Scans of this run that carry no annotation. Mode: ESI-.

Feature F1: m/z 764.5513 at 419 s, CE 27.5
58.072:2 63.907:2 84.954:5 91.974:8 279.234:5 552.165:2 690.705:2 764.551:100

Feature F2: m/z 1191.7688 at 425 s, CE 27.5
91.976:78 205.161:37 221.155:100 277.182:57 533.277:49 607.405:62 697.436:28 751.445:77 914.598:21 915.595:42 925.195:25 969.602:36 1185.001:21

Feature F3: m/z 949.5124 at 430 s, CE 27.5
71.103:4 91.972:8 91.977:10 112.987:100 491.671:6

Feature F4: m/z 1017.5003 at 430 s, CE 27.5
91.973:15 91.979:10 92.898:6 112.987:100 134.920:6 180.974:11 248.960:7 276.264:6 327.721:6 557.349:7 636.127:6 639.835:7 873.512:8 938.299:7

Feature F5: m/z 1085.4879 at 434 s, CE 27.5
91.972:39 91.979:34 112.987:100 129.084:11 180.974:23 248.962:18 253.925:15 406.690:13

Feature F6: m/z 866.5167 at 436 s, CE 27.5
71.907:12 91.974:56 91.980:19 112.987:100 213.170:14 511.240:16

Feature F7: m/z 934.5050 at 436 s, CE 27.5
91.972:35 91.978:58 112.987:100 465.802:16 506.723:18 525.798:17 740.512:18

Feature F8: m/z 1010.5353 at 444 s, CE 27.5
82.111:4 91.976:12 98.950:4 110.081:4 112.987:100 141.031:4 486.166:4 616.395:5

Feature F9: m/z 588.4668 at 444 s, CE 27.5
66.042:2 67.067:2 91.976:12 96.895:2 160.029:2 200.964:2 340.660:3 380.442:2 588.467:100

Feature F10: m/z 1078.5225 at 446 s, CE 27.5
91.975:35 112.987:100 182.952:5 184.123:4 200.156:5 441.715:5 475.832:5 677.600:5 694.400:5

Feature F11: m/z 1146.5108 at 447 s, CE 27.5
91.977:43 103.036:8 112.987:100 180.974:15 262.888:8 374.902:8 500.263:9 520.200:8 937.747:9

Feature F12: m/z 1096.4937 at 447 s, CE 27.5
91.972:20 91.978:26 112.987:100 180.975:16 355.019:10 788.930:11

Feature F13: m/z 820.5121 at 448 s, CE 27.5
58.020:7 89.880:9 91.975:20 187.827:10 279.234:69 303.233:100 318.753:13 407.377:10

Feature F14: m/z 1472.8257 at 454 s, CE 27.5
154.053:13 158.048:22 218.068:11 248.240:10 306.083:100 309.944:10 491.459:13 1472.819:65

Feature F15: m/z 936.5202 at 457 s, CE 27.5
91.972:6 91.978:14 101.850:5 108.862:4 112.987:100

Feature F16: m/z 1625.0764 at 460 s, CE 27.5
112.986:100 133.563:42 140.923:53 164.087:40 176.424:56 189.189:45 217.134:49 359.019:68 380.014:66 1059.958:98 1092.004:89

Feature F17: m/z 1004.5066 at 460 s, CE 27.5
85.976:11 91.975:68 93.052:11 112.987:100 321.155:13 531.907:14 641.122:13 667.818:13 745.773:15 819.008:17

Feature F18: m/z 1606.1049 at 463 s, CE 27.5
112.987:3 195.174:3 224.070:6 253.217:27 279.233:100 280.237:22 303.234:64 304.236:10 371.270:5 420.467:4 673.536:5 740.526:14 741.531:8 765.868:6 790.545:11 791.540:12 887.658:5 1119.451:6

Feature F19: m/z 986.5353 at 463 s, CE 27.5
91.976:24 112.987:100 196.033:2 511.364:3 560.335:3 612.000:3

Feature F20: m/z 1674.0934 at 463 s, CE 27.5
123.194:40 126.065:41 126.206:47 173.093:47 197.686:56 279.234:69 289.634:64 294.633:72 319.750:65 421.406:62 536.603:86 662.244:86 778.367:76 837.092:94 1057.736:87 1224.355:91 1569.707:100

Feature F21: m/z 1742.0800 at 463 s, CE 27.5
122.424:47 153.048:53 159.159:43 160.990:51 162.237:45 175.289:48 179.344:47 441.626:67 1155.469:84 1726.502:100

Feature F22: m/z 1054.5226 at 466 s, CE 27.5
91.976:45 112.987:100 180.974:10 207.926:5 260.938:5 370.073:5 387.885:4 425.849:5 540.128:5 852.802:6

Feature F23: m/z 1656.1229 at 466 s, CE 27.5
136.908:3 163.911:3 240.403:4 266.108:5 279.233:64 280.238:13 303.233:100 304.238:17 386.503:5 438.134:5 504.311:7 505.315:8 571.838:6 741.978:6 790.545:20 791.545:21 795.332:7 1254.387:6

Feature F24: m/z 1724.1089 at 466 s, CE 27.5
279.234:46 303.234:100 488.728:53

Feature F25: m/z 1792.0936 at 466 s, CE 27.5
130.107:51 157.581:53 172.748:53 198.326:54 302.286:73 314.789:79 391.517:86 419.957:75 638.099:96 770.333:92 893.224:100 1046.416:97

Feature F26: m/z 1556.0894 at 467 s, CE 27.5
114.895:8 116.266:9 132.274:8 211.875:11 253.217:35 254.221:13 279.233:100 280.235:17 288.253:17 740.527:24 864.560:19 1117.287:15

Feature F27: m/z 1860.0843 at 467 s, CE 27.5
142.877:62 180.974:95 192.384:68 211.852:65 215.372:62 216.133:60 450.874:91 458.020:76 688.552:100

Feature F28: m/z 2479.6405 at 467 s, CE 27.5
184.802:45 284.866:53 303.232:58 807.604:74 811.062:76 2024.552:100 2395.083:89

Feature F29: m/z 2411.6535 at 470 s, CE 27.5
233.685:54 257.441:76 303.232:84 447.524:73 491.128:100 2161.074:96

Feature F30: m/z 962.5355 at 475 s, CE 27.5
89.004:3 91.971:6 91.977:23 112.987:100 180.149:3 297.804:3 310.369:3 361.431:3 420.963:3 536.645:3 570.554:3 646.058:3 899.088:3

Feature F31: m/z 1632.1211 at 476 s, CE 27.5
153.699:6 172.864:6 196.008:8 210.215:7 227.668:8 244.420:8 279.233:100 280.236:18 303.233:37 304.234:16 448.817:11 553.371:10 767.539:11 1207.041:11

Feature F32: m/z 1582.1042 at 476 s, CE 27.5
115.065:3 125.343:5 128.971:4 131.891:4 147.227:5 189.534:6 200.500:6 225.363:6 253.218:7 279.234:100 281.135:7 740.531:13 766.539:10 894.930:8 1129.394:9

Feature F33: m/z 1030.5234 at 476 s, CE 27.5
91.976:33 112.987:100 147.156:8 149.814:7 348.805:8 410.482:7 534.170:9

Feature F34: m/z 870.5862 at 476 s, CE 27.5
63.907:6 89.025:100 91.975:28 127.884:8 158.102:9 181.209:9 279.233:33 484.089:8 696.408:9

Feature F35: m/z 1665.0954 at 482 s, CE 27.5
152.998:7 157.796:7 181.926:9 223.004:9 227.445:9 241.012:33 281.248:50 282.251:12 292.181:8 303.232:33 304.236:14 354.555:9 417.240:17 579.291:20 603.893:12 883.531:100 884.536:80 1090.540:12

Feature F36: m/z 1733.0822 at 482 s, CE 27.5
120.691:8 181.468:10 241.012:29 281.249:23 303.232:30 417.240:26 883.534:100 884.532:69 1029.902:19 1385.000:16

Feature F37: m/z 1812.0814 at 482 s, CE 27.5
175.045:52 620.542:95 677.254:85 921.561:79 1663.874:99 1767.557:100

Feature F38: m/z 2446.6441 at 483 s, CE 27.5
168.620:27 189.933:27 191.472:24 215.028:24 216.989:27 263.133:26 322.884:28 338.402:31 363.730:33 420.066:32 608.952:35 883.536:100

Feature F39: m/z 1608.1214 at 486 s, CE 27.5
126.113:3 161.786:4 279.233:100 280.236:16 326.834:5 615.795:5 640.305:7 766.543:15 767.536:9 861.367:6 888.973:7 919.552:6

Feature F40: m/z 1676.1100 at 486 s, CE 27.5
159.755:27 204.205:40 279.233:100 284.448:43 290.198:42 349.792:41 455.142:46 669.989:55 1201.190:61

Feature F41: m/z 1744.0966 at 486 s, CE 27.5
129.488:53 217.325:55 232.665:79 259.170:72 269.938:63 334.280:92 381.635:77 416.006:83 796.763:100

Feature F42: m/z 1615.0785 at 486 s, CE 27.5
117.160:6 129.897:6 149.176:7 172.713:8 201.210:9 255.233:18 279.233:17 772.942:15 833.522:100 919.685:14

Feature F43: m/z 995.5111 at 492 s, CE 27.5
91.972:35 91.978:46 99.111:14 102.959:15 159.950:18 171.137:17 241.012:28 279.233:34 279.340:17 281.249:33 579.294:26 859.539:100

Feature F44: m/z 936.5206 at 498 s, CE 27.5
70.041:6 73.931:7 91.976:35 112.987:100 180.978:7 184.791:7 246.834:7 378.038:8 408.892:9 500.819:10 523.342:10 918.230:9

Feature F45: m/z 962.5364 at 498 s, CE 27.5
91.976:42 112.987:100 118.134:9 130.889:9 283.076:8

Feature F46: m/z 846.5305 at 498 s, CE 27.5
91.972:54 91.978:88 122.933:28 158.031:28 281.248:100 283.243:31 327.233:79 713.396:30 808.143:33

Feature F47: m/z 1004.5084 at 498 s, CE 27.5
91.972:15 91.978:23 112.987:100 183.015:11 355.438:8 473.355:11

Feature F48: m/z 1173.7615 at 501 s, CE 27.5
91.973:17 138.123:4 257.155:18 268.044:3 295.299:4 333.063:3 455.321:4 605.382:5 1173.760:100

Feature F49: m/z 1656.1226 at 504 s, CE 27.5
144.142:3 168.044:6 187.079:4 188.601:4 194.408:4 229.196:6 255.233:71 256.237:15 258.808:4 283.243:45 284.246:5 327.233:100 328.236:19 480.311:15 642.518:5 779.258:6 790.540:32 791.547:30

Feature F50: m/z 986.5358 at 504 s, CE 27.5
70.994:6 91.977:19 112.987:100 199.989:6 247.116:6 298.007:6 415.284:8 460.536:7 914.956:8

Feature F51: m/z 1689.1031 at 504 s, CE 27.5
138.256:35 142.099:45 217.143:48 235.890:55 239.732:58 328.633:57 504.959:69 597.993:67 687.553:100 778.751:71 939.679:71 1595.127:75

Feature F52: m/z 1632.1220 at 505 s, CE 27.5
133.339:25 223.518:34 255.235:46 277.218:48 279.232:100 327.235:67 334.859:40 350.763:34 809.690:49 895.293:47 1299.811:55

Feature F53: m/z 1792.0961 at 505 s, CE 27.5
174.418:53 177.665:48 194.278:64 208.027:55 373.460:67 386.236:65 1211.633:95 1217.822:91 1294.768:88 1790.457:100

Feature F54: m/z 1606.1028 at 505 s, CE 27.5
116.195:36 122.599:41 139.480:39 173.855:51 188.228:50 202.675:58 255.232:65 277.219:90 313.609:63 341.151:59 446.296:69 754.616:69 790.536:92 1169.818:86 1441.604:100

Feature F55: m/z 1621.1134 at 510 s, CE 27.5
112.987:49 168.044:9 168.552:7 185.484:8 253.101:10 379.213:9 379.352:9 687.544:100 1018.678:12 1043.950:12

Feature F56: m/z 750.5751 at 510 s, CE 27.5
78.959:7 91.974:7 168.044:22 169.048:4 170.049:3 227.202:59 255.205:3 255.233:100 255.261:3 303.234:2 452.283:4 688.549:7 689.552:8 690.557:59

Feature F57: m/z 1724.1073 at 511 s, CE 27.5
130.274:52 167.578:52 227.358:62 240.392:76 414.949:68 500.863:93 565.556:81 964.105:94 1120.471:100

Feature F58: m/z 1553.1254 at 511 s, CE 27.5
168.044:8 255.234:4 283.244:2 327.234:6 687.546:100 790.543:4

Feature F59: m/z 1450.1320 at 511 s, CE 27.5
168.044:12 687.545:100

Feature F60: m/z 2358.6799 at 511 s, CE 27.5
168.044:9 178.547:4 198.022:5 201.473:4 232.809:6 243.768:5 255.233:11 281.907:5 301.523:5 327.234:9 408.150:7 552.470:6 687.546:100 688.550:19 696.533:8 704.444:7 737.509:7 790.533:13

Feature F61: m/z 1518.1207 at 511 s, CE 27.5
112.987:100 114.287:27 140.613:27 155.066:26 163.592:24 515.084:29 687.543:65 688.549:48 865.940:26 1017.623:30 1325.711:26 1374.105:28

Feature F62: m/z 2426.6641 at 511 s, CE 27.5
464.995:22 507.324:25 576.177:24 687.542:100 737.077:29 1502.160:34 1937.495:30

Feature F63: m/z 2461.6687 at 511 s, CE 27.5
170.037:37 170.063:42 255.233:88 327.234:97 726.809:100 790.550:82 1039.784:82 1543.716:93 1988.546:79

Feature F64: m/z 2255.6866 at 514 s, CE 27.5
161.563:12 167.363:13 242.470:13 282.564:14 374.974:17 618.723:19 687.547:100 760.428:16 843.152:17 1038.612:26 1906.648:26

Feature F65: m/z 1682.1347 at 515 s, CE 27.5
128.003:11 141.413:13 142.326:15 158.907:13 241.652:15 254.239:17 255.232:20 281.249:50 283.245:40 313.560:15 327.233:100 686.179:19 790.592:26

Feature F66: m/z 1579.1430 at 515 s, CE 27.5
110.170:4 116.342:5 125.062:4 168.044:20 176.193:7 266.445:8 300.834:6 306.361:7 524.429:8 687.547:100 688.547:62 762.723:9 807.168:9 1007.302:10 1009.028:10 1509.766:11

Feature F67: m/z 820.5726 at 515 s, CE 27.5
59.014:25 91.978:59 128.020:25 202.071:27 271.202:30 271.229:100 281.249:86 297.243:61 322.175:32 448.970:30 665.307:28 748.261:31

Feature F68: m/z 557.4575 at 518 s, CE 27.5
61.942:6 91.975:11 95.903:4 247.791:4 281.117:4 309.993:4 495.460:13 539.449:13 554.037:4 557.457:100

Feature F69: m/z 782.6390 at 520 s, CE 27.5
78.959:11 168.044:44 722.617:100

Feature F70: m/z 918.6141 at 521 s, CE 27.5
91.974:9 112.987:100 180.975:2 215.981:3 218.005:2 238.164:3 590.597:3 641.622:3 722.616:11

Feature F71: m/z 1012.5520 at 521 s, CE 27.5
91.972:23 91.978:27 112.987:100 136.852:13 178.136:11 406.824:11 471.899:13 544.273:14 887.807:13 1002.256:13

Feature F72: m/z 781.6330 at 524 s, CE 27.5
78.960:11 91.975:32 168.044:39 279.867:7 325.205:7 443.863:6 584.182:7 721.612:100 746.017:8

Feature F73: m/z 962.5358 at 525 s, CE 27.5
91.974:17 91.979:9 91.988:4 112.987:100 117.104:4 267.735:4 386.872:5 761.087:5 813.869:5

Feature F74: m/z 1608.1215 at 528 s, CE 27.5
168.044:3 255.233:41 256.237:7 259.243:7 303.233:100 304.237:24 480.311:9 481.313:3 766.540:24 767.543:20

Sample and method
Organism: Mus musculus
Acquired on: Thermo Q Exactive Orbitrap
Material: blood plasma
Treatment: vehicle
Medium: high-fat diet
Sample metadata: diet: HFD; sample source: Plasma; chromatography: Reversed phase; Thermo Acclaim C30 (150 x 2.1mm,3um)
Title: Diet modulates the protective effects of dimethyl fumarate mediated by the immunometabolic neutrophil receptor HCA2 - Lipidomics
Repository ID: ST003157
